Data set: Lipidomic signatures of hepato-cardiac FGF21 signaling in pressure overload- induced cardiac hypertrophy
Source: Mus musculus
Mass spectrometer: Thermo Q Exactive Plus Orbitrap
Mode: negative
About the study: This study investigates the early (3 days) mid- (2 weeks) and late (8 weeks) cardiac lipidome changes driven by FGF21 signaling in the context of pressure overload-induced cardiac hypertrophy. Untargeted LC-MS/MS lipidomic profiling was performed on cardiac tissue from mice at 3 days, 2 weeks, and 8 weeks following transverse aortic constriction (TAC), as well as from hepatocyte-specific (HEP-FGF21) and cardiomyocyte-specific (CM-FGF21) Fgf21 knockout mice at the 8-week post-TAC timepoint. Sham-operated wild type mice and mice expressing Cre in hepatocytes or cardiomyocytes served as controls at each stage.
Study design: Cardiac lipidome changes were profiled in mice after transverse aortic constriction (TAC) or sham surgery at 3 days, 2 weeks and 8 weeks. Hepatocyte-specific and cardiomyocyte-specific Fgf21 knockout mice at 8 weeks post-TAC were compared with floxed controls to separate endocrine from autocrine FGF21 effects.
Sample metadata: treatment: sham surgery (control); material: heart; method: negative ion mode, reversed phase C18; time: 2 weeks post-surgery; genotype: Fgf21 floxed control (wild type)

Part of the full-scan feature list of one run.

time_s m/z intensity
342 765.5272 7.7e4
342 617.0256 7.0e4
342 835.5333 6.6e4
342 607.0227 6.5e4
343 194.9878 1.1e5
343 431.0160 1.0e5
343 267.0098 8.8e4
343 389.0062 8.8e4
343 932.4001 8.0e4
343 445.0320 7.3e4
343 157.8997 7.2e4
343 653.0447 7.1e4
343 221.0037 8.2e4
343 473.0049 7.9e4
343 703.0419 7.8e4
343 499.0405 7.6e4
343 641.0449 7.0e4
343 260.9991 6.7e4
343 269.0051 6.4e4
343 605.0263 6.2e4
343 679.0425 6.2e4
344 795.5186 1.6e5
344 946.4547 1.3e5
344 381.0200 8.8e4
344 565.0488 8.1e4
344 367.0040 8.0e4
344 531.0271 7.8e4
344 249.0155 7.2e4
344 219.0044 6.9e4
344 669.0397 6.3e4
344 573.0564 6.2e4
345 487.0205 1.0e5
345 998.4919 8.3e4
345 627.0286 7.6e4
345 507.0283 7.3e4
345 523.0024 7.3e4
345 379.0210 6.9e4
345 625.0313 6.3e4
346 744.4985 1.3e5
346 267.0064 9.7e4
346 1000.4919 8.3e4
346 567.0283 7.7e4
346 635.0539 6.5e4
347 320.9981 9.5e4
347 245.0041 9.4e4
347 655.0413 7.7e4
347 665.0441 7.0e4
347 533.0062 6.2e4
347 964.5386 7.6e4
347 543.0281 6.7e4
348 999.4906 1.1e5
348 455.0143 1.0e5
348 435.0276 8.0e4
348 425.0259 7.0e4
348 431.0330 6.8e4
348 329.0049 6.2e4
348 162.9976 9.2e4
348 313.0122 8.0e4
348 485.0248 7.9e4
348 784.5146 7.4e4
348 252.9905 7.3e4
348 305.0033 7.2e4
348 413.0258 6.7e4
348 629.0252 6.5e4
348 513.0363 6.3e4
348 555.0086 6.1e4
349 834.5667 2.1e5
349 281.0056 8.4e4
349 361.0120 7.6e4
349 625.0499 7.6e4
349 279.0066 6.6e4
349 679.0587 6.1e4
350 200.9972 1.4e5
350 262.9951 1.1e5
350 686.4774 8.6e4
350 307.0024 6.9e4
350 457.0319 6.9e4
350 399.0107 6.7e4
350 227.0131 6.5e4
350 409.0310 6.1e4
350 778.5696 1.5e5
350 1025.5077 8.5e4
350 725.0447 6.9e4
350 537.0181 6.8e4
351 892.5473 1.2e5
351 848.4268 1.0e5
351 336.9934 7.7e4
351 353.0048 7.5e4
352 848.5465 1.6e5
352 575.0530 7.3e4
352 287.9039 7.0e4
352 253.0104 6.7e4
353 201.8581 2.5e5
353 198.8635 1.3e5
353 835.5701 1.3e5
353 212.9972 1.1e5
353 199.8502 8.3e4
353 259.9010 7.8e4
353 517.0115 6.7e4
353 535.0220 6.7e4
